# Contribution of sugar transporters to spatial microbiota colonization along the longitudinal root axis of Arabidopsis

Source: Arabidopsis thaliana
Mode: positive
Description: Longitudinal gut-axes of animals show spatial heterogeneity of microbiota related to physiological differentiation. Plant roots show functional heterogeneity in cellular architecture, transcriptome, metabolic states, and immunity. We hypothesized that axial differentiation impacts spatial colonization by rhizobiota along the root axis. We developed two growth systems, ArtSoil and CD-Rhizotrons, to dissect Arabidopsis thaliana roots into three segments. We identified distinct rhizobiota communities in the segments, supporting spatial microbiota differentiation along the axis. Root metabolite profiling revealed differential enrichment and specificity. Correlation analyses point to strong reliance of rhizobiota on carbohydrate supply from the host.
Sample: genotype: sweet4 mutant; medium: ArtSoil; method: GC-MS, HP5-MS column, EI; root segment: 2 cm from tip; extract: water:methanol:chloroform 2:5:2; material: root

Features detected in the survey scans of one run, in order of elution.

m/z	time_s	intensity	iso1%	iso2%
180.0	307	1.7e3	-	-
160.0	307	2.7e3	-	-
160.9	307	1.7e3	-	-
115.0	308	6.4e3	-	-
122.9	308	2.1e3	-	-
208.0	308	9.3e3	22	9
81.0	308	7.8e3	-	-
121.0	308	5.0e3	-	-
139.0	308	4.1e3	-	-
114.0	308	3.5e3	-	-
142.0	308	2.6e3	-	-
141.0	308	1.0e4	-	-
157.0	308	9.8e3	18	19
111.0	308	6.8e3	-	-
64.9	308	4.5e3	-	-
125.0	308	1.5e3	-	-
237.0	309	1.7e3	23	-
98.1	310	5.9e3	-	-
160.0	311	1.2e3	-	-
221.0	312	2.8e3	-	-
235.0	312	1.7e3	16	-
168.9	313	1.2e3	-	-
223.0	314	1.7e3	16	-
173.1	314	3.7e3	20	-
66.9	315	3.7e3	-	-
178.0	315	1.5e3	-	-
204.1	318	5.6e3	-	-
189.0	318	2.5e3	21	-
129.0	318	1.9e3	-	-
159.0	319	1.0e4	-	-
160.0	319	2.4e3	-	-
90.0	319	9.8e3	-	-
112.0	319	4.0e3	-	-
116.0	319	3.8e3	-	-
92.0	319	3.1e3	-	-
198.0	319	3.2e3	-	-
228.0	319	1.5e3	-	-
220.1	320	3.9e3	-	-
156.0	321	1.0e4	-	-
216.0	321	8.7e3	17	9
96.0	321	8.3e3	-	-
61.0	321	7.5e3	-	-
105.0	321	6.8e3	-	-
124.0	321	4.0e3	-	-
111.0	321	3.5e3	-	-
181.0	321	2.8e3	23	-
83.0	321	2.4e3	-	-
121.0	321	2.1e3	-	-
129.1	321	1.8e3	-	-
94.0	321	1.3e3	-	-
177.1	321	1.1e4	15	10
137.0	321	7.2e3	18	-
231.1	321	4.1e3	13	-
102.0	321	3.8e3	-	-
183.0	321	1.3e3	-	-
169.9	321	1.3e3	-	-
121.9	321	1.2e3	-	-
228.0	322	1.9e3	-	-
146.1	324	9.9e3	-	-
251.0	324	3.5e3	21	17
249.0	324	8.4e3	27	-
193.0	324	4.8e3	20	11
125.0	324	2.6e3	-	-
285.0	324	1.7e3	-	-
234.9	324	1.4e3	-	-
178.9	324	1.4e3	-	-
162.9	324	1.4e3	-	-
160.0	324	1.0e4	-	-
189.0	324	9.4e3	-	-
159.0	324	4.8e3	-	-
174.0	324	3.3e3	-	-
95.0	324	2.7e3	-	-
144.0	324	2.7e3	-	-
139.9	324	2.6e3	-	-
161.0	324	2.5e3	-	-
189.9	324	2.4e3	-	-
225.0	324	1.3e3	-	-
247.0	324	1.9e3	-	-
162.0	324	1.2e3	-	-
129.0	325	1.5e3	-	-
216.0	326	9.1e3	19	7
93.0	326	6.6e3	12	-
197.9	326	1.4e3	-	-
99.0	327	3.0e3	-	-
84.1	330	8.1e3	-	-
99.1	330	7.2e3	-	-
98.1	330	5.9e3	-	-
112.1	330	3.0e3	-	-
142.1	331	7.0e3	-	-
81.0	331	1.0e4	12	-
155.0	331	9.6e3	18	8
170.0	331	2.5e3	19	-
161.0	331	1.4e3	-	-
125.0	331	1.4e3	-	-
235.1	331	3.9e3	-	-
236.1	331	1.2e3	-	-
83.0	333	2.8e3	-	-
128.1	334	7.7e3	-	-
129.1	334	1.8e3	-	-
66.9	335	2.9e3	-	-
